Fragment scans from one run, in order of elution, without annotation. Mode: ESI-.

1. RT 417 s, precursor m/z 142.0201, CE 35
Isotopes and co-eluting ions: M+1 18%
m/z: 59.0135; 60.0169; 56.9078; 86.9326; 83.0485; 85.0219; 72.9334
Rel. Int.: 999; 180; 30; 30; 27; 27; 24

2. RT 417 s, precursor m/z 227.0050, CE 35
m/z: 59.0135; 166.9832; 215.7753; 124.1296
Rel. Int.: 999; 247; 120; 101

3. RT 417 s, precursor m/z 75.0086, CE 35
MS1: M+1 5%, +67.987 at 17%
m/z: 75.0083; 71.5651; 53.7682; 63.2973; 68.7482
Rel. Int.: 999; 490; 471; 434; 428

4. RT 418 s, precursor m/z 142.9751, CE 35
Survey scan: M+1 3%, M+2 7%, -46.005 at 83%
m/z: 59.0135
Rel. Int.: 999

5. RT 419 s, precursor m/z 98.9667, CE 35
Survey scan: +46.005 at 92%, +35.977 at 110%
m/z: 60.9927; 58.2454; 60.2960; 58.6104; 74.5998
Rel. Int.: 999; 560; 556; 538; 482

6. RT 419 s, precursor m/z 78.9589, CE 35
m/z: 78.9586; 65.1928; 67.3446; 57.9526; 70.4000; 51.0674; 56.8931; 50.5699
Rel. Int.: 999; 209; 180; 168; 161; 160; 160; 153

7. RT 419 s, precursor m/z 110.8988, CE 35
m/z: 93.5576; 91.2038; 59.3285; 92.1013; 88.1430; 85.7033
Rel. Int.: 999; 966; 885; 869; 785; 733

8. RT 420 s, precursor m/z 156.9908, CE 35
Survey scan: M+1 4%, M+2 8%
m/z: 59.0135
Rel. Int.: 999

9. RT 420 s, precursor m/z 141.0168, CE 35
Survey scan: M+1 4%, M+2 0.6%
m/z: 59.0135
Rel. Int.: 999

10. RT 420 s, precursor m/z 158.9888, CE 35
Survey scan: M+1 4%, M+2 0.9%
m/z: 59.0135; 61.0177; 60.0168
Rel. Int.: 999; 52; 25

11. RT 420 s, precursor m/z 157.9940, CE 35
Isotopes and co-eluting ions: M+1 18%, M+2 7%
m/z: 59.0135; 60.0169
Rel. Int.: 999; 280

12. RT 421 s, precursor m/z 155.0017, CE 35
m/z: 59.0135
Rel. Int.: 999

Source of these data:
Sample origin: Vibrio cholerae
MS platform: Thermo Fusion Orbitrap
Study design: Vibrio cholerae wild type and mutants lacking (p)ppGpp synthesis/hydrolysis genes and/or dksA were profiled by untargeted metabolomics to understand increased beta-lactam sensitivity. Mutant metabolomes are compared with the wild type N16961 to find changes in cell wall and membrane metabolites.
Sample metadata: strain: N16961 background; material: bacterial cells; method: hilic neg; factor: mutanat; sample source: Bacterial origin
Study: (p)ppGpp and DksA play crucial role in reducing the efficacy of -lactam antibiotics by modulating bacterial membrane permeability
